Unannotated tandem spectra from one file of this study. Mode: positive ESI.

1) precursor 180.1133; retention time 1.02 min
20-100%: [84.9599	97.9915	107.9601	116.9722	138.9806	139.9883]
5-20%: [98.9614	102.9704	113.9640	115.9645	116.0023	121.9581	121.9667	134.0129	137.9647	151.9500	155.9750	156.9667	157.0176	169.9602	174.9666	175.0280]
0-5%: [79.9559	90.9479	103.9558	105.9633	120.9657	120.9813	125.9866	133.9750	138.9590	143.9972	148.9619	151.9080	156.9556	162.0906]

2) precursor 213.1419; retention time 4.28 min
20-100%: [145.0431	213.1420]
5-20%: [129.0482	131.0277	179.1001	195.1316	197.1109]
0-5%: [77.0056	88.0759	95.0160	113.0168	126.9725	127.9698	147.0223	195.0952]

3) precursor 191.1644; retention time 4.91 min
20-100%: [105.9632	149.9526]
5-20%: [115.1119	121.9661	167.9630]
0-5%: [117.0921	121.1470	149.9417	167.9514	167.9832	175.9705]

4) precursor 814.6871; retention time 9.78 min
20-100%: [184.0738]
5-20%: [86.0966	185.0775]
0-5%: [104.1072	125.0002	186.0782]

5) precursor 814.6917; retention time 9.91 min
20-100%: [184.0738]
5-20%: [86.0966	125.0002	185.0774]
0-5%: [87.1000	104.1071	186.0783]

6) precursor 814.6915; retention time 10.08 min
20-100%: [184.0737]
5-20%: [86.0966	125.0001	185.0773]
0-5%: [87.0997	104.1070	186.0783]

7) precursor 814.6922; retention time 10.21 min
20-100%: [184.0738]
5-20%: [86.0966	125.0002	185.0773]
0-5%: [87.0997	104.1071	186.0784]

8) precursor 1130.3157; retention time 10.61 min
20-100%: [91.0574	149.0451	167.0555	221.0845	225.0432	239.0950	240.0961	285.0089	299.0619	300.0626	355.0702	356.0711	357.0685	359.0283	360.0288	361.0276]
5-20%: [222.0854	223.0826	226.0432	227.0216	227.0413	241.0923	268.9788	281.0505	286.0109	287.0060	301.0598	303.0193	341.0175	344.9756	373.0812	415.0362	418.9944	429.0882	430.0896	431.0863]

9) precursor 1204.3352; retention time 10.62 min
20-100%: [91.0575	149.0452	167.0557	221.0846	225.0429	239.0952	285.0094	299.0620	300.0629	301.0603	355.0698	359.0286	360.0284]
5-20%: [168.0551	222.0856	226.0439	227.0220	227.0408	228.0220	240.0963	241.0930	268.9782	281.0507	282.0504	283.0304	286.0103	303.0197	344.9760	356.0700	357.0687	361.0266	418.9952	429.0903	430.0901	431.0892]
0-5%: [415.0400]

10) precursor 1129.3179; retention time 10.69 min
20-100%: [91.0575	149.0451	167.0556	221.0845	225.0431	239.0952	240.0962	285.0097	299.0619	300.0626	355.0699	356.0706	359.0286	360.0295	429.0890]
5-20%: [222.0850	226.0437	227.0223	268.9790	281.0510	283.0302	286.0101	341.0175	342.9980	344.9765	373.0802	415.0369	418.9939	430.0897]
0-5%: [92.0568	150.0470	168.0553	295.1032	303.0209	345.9750	416.0377]

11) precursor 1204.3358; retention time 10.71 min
20-100%: [91.0575	149.0452	167.0556	221.0846	225.0431	239.0951	285.0090	299.0619	300.0621	355.0700	359.0289	429.0889]
5-20%: [168.0558	222.0858	226.0437	227.0218	240.0953	241.0927	268.9783	281.0502	282.0530	283.0270	286.0100	295.1043	301.0595	344.9756	356.0700	357.0692	360.0285	361.0268	415.0363	430.0912	431.0885]
0-5%: [227.0413	287.0075	416.0380]

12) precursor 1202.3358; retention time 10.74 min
20-100%: [91.0575	149.0452	167.0557	221.0845	225.0432	239.0951	285.0097	299.0620	355.0703	359.0287	429.0891]
5-20%: [227.0225	281.0507	283.0309	295.1044	344.9766	415.0362	418.9946]
0-5%: [114.0735	164.9664	229.0010	266.9987	268.9781	303.0208	313.1132	317.6839	317.7455	317.7802	324.9863	341.0174	342.9965	355.0280	369.1204	373.0817	503.1058	616.4850]

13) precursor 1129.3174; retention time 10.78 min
20-100%: [91.0575	149.0451	167.0558	221.0846	225.0431	239.0949	240.0956	285.0096	299.0620	300.0622	355.0699	356.0707	359.0286	360.0298	429.0891]
5-20%: [168.0567	222.0848	226.0437	227.0222	268.9781	281.0509	282.0493	283.0297	286.0096	295.1032	341.0171	342.9969	344.9773	373.0823	415.0365	418.9942	430.0889]
0-5%: [92.0571	150.0456	303.0204	374.0799]

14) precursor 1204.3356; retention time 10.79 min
20-100%: [91.0575	149.0452	167.0556	221.0846	225.0433	239.0952	285.0091	299.0619	300.0624	355.0696	359.0285]
5-20%: [168.0562	222.0856	226.0434	227.0219	227.0414	240.0960	241.0928	268.9783	281.0503	283.0301	295.1028	301.0598	341.0183	344.9768	345.9774	356.0705	357.0678	360.0291	361.0269	415.0369	429.0877	430.0883	431.0866]
0-5%: [286.0104	416.0352]

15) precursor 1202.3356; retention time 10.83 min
20-100%: [91.0575	149.0452	167.0555	221.0845	225.0431	239.0951	285.0098	299.0619	355.0700	359.0283	429.0892]
5-20%: [227.0220	268.9778	281.0518	283.0313	295.1030	341.0186	342.9965	344.9772	373.0808	415.0367]
0-5%: [93.0370	114.0733	265.9418	266.9985	281.7858	303.0205	313.1147	324.9874	393.1418	418.9958	447.1029	503.1106	870.2517	1162.2191	1195.3037]

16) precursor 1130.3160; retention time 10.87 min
20-100%: [91.0574	149.0450	167.0557	221.0844	225.0429	239.0950	240.0953	285.0090	299.0618	300.0625	301.0589	355.0701	356.0716	357.0691	359.0285	360.0292	429.0887]
5-20%: [222.0853	226.0429	227.0220	227.0412	239.1188	241.0924	268.9777	281.0508	286.0108	287.0081	295.1030	303.0213	341.0196	344.9743	361.0276	373.0826	415.0385	430.0879	431.0851]

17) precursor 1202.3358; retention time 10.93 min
20-100%: [91.0575	149.0451	167.0556	221.0847	225.0430	239.0950	285.0098	299.0619	355.0699	359.0286	429.0888]
5-20%: [227.0224	268.9771	281.0511	283.0301	295.1039	341.0162	342.9986	344.9770	373.0812	415.0367	418.9987]
0-5%: [75.0264	93.0369	114.0735	122.8855	266.9969	303.0203	313.1118	322.0767	324.9874	369.1230	447.0963	503.1068	685.0823	726.4941]

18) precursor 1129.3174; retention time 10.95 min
20-100%: [91.0575	149.0452	167.0556	221.0847	225.0431	239.0952	240.0960	285.0100	299.0618	300.0622	355.0702	356.0703	359.0287	360.0293	429.0894]
5-20%: [92.0566	150.0453	168.0556	222.0862	226.0430	227.0227	268.9777	281.0516	282.0532	283.0307	286.0092	295.1024	324.9867	341.0181	342.9964	344.9771	345.9764	373.0816	415.0353	430.0900]
0-5%: [418.9966]

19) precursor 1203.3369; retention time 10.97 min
20-100%: [91.0574	149.0450	167.0556	221.0846	225.0430	239.0951	285.0097	299.0619	300.0629	355.0698	359.0291]
5-20%: [222.0853	226.0436	227.0219	240.0960	268.9782	281.0515	283.0307	286.0098	342.9984	344.9766	356.0707	360.0293	415.0358	429.0892	430.0897]
0-5%: [114.0737	150.0452	168.0563	282.0519	295.1032	303.0192	341.0175	345.9769	373.0798	418.9948]

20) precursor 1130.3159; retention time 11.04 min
20-100%: [91.0574	149.0452	167.0557	221.0845	225.0432	239.0951	285.0085	299.0618	300.0624	301.0593	355.0704	356.0707	357.0675	359.0289	360.0295	429.0883]
5-20%: [168.0562	222.0841	226.0428	227.0220	227.0412	240.0959	241.0918	268.9793	281.0515	283.0302	286.0106	295.1034	341.0187	342.9951	344.9756	361.0252	374.0817	415.0364	430.0886	431.0879]

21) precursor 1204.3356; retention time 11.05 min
20-100%: [91.0574	149.0451	167.0557	221.0843	225.0430	239.0951	299.0619	300.0622	355.0703	356.0704	359.0285	360.0294	429.0896]
5-20%: [222.0848	226.0434	227.0219	240.0954	241.0926	268.9777	281.0514	285.0092	286.0093	295.1030	301.0598	344.9749	357.0679	361.0280	373.0796	415.0379	416.0381	417.0358	430.0896	431.0865]
0-5%: [283.0303	303.0205	341.0194]

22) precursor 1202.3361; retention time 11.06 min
20-100%: [91.0575	149.0452	167.0556	221.0844	225.0431	239.0950	285.0096	299.0619	355.0701	359.0285	429.0887]
5-20%: [227.0227	268.9776	281.0515	283.0301	295.1021	324.9866	341.0172	342.9990	344.9771	373.0796	415.0375	418.9934]
0-5%: [93.0370	114.0737	225.0653	267.0000	303.0209	369.1239	399.6903	447.0998	475.0119	503.1057	865.4200	1153.6724	1173.1688]

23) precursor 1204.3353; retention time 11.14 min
20-100%: [91.0575	149.0451	167.0556	221.0844	225.0432	239.0951	285.0087	299.0619	300.0625	355.0701	356.0703	359.0285	429.0889]
5-20%: [168.0560	222.0850	226.0436	227.0215	227.0412	240.0961	241.0924	268.9785	281.0508	283.0308	286.0097	295.1031	301.0600	344.9754	357.0688	360.0287	361.0263	415.0367	417.0349	430.0904	431.0850]
0-5%: [373.0804	418.9930]

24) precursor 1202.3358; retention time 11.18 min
20-100%: [91.0575	149.0451	167.0557	221.0847	225.0432	239.0951	285.0098	299.0619	355.0704	359.0290	429.0896]
5-20%: [227.0230	268.9789	281.0508	283.0296	295.1031	303.0204	341.0176	342.9964	344.9772	373.0833	415.0374]
0-5%: [75.0265	93.0367	114.0735	250.0429	266.9991	303.7493	313.1147	324.9868	369.1244	418.9946	503.1035	745.7378	755.3375	1025.8029]

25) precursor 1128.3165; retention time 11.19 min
20-100%: [91.0575	149.0452	167.0557	221.0847	225.0432	239.0952	285.0098	299.0619	355.0702	359.0286	429.0895]
5-20%: [227.0223	268.9776	281.0512	283.0300	303.0196	324.9870	341.0190	342.9977	344.9769	373.0818	415.0349	418.9960]
0-5%: [75.0264	93.0364	114.0736	223.0640	225.0217	295.1043	313.1145	317.7450	317.7802	369.1238	447.0997	503.1086	770.9473]

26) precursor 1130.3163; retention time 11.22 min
20-100%: [91.0575	149.0450	167.0555	221.0846	225.0431	239.0950	240.0959	285.0090	299.0616	300.0619	301.0589	355.0701	356.0708	357.0679	359.0284	429.0879]
5-20%: [92.0568	168.0561	222.0853	226.0442	227.0215	241.0924	268.9783	281.0527	283.0302	286.0100	287.0079	295.1033	341.0187	344.9770	360.0282	361.0277	373.0807	415.0369	430.0892	431.0885]

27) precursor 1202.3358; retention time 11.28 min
20-100%: [91.0575	149.0452	167.0557	221.0845	225.0433	239.0951	285.0101	299.0619	355.0701	359.0288	429.0892]
5-20%: [227.0228	268.9794	281.0512	283.0312	295.1034	344.9769	373.0805	415.0369	418.9977]
0-5%: [75.0264	93.0368	114.0737	223.0647	284.9801	303.0208	313.1124	324.9862	341.0191	342.9973	355.1139	369.1220	429.0367	503.1051	877.0781	1094.1859]

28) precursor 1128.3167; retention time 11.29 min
20-100%: [91.0574	149.0451	167.0555	221.0849	225.0431	239.0952	285.0097	299.0620	355.0700	359.0284	429.0880]
5-20%: [227.0227	268.9774	281.0515	283.0315	295.1036	303.0200	341.0174	344.9770	373.0818	415.0369	418.9971]
0-5%: [75.0264	93.0367	103.0623	114.0736	239.1192	264.9778	324.9861	328.1604	342.9964	358.9861	369.1218	505.4880]

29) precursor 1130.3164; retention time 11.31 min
20-100%: [91.0575	149.0452	167.0557	221.0847	225.0431	239.0953	240.0958	285.0096	299.0619	300.0623	301.0590	355.0701	356.0714	357.0685	359.0287	429.0889]
5-20%: [150.0454	168.0562	222.0855	226.0437	227.0220	241.0928	268.9778	281.0504	283.0304	286.0099	287.0063	341.0179	342.9983	344.9744	360.0298	361.0266	373.0801	418.9937	430.0870	431.0862]

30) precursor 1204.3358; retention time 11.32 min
20-100%: [91.0574	149.0451	167.0556	221.0846	225.0431	239.0951	285.0090	299.0620	300.0624	301.0594	355.0703	359.0289]
5-20%: [168.0560	222.0858	226.0436	227.0220	240.0959	241.0926	268.9776	281.0515	282.0528	283.0264	286.0103	295.1045	341.0161	344.9759	356.0711	357.0685	360.0298	361.0266	415.0380	418.9940	429.0887	430.0894	431.0880]
0-5%: [373.0803]

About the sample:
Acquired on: Q Exactive
This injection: run type: blank; method: positive mode, no metal infusion
Dataset: 06102022 QE pos-mode
Accession: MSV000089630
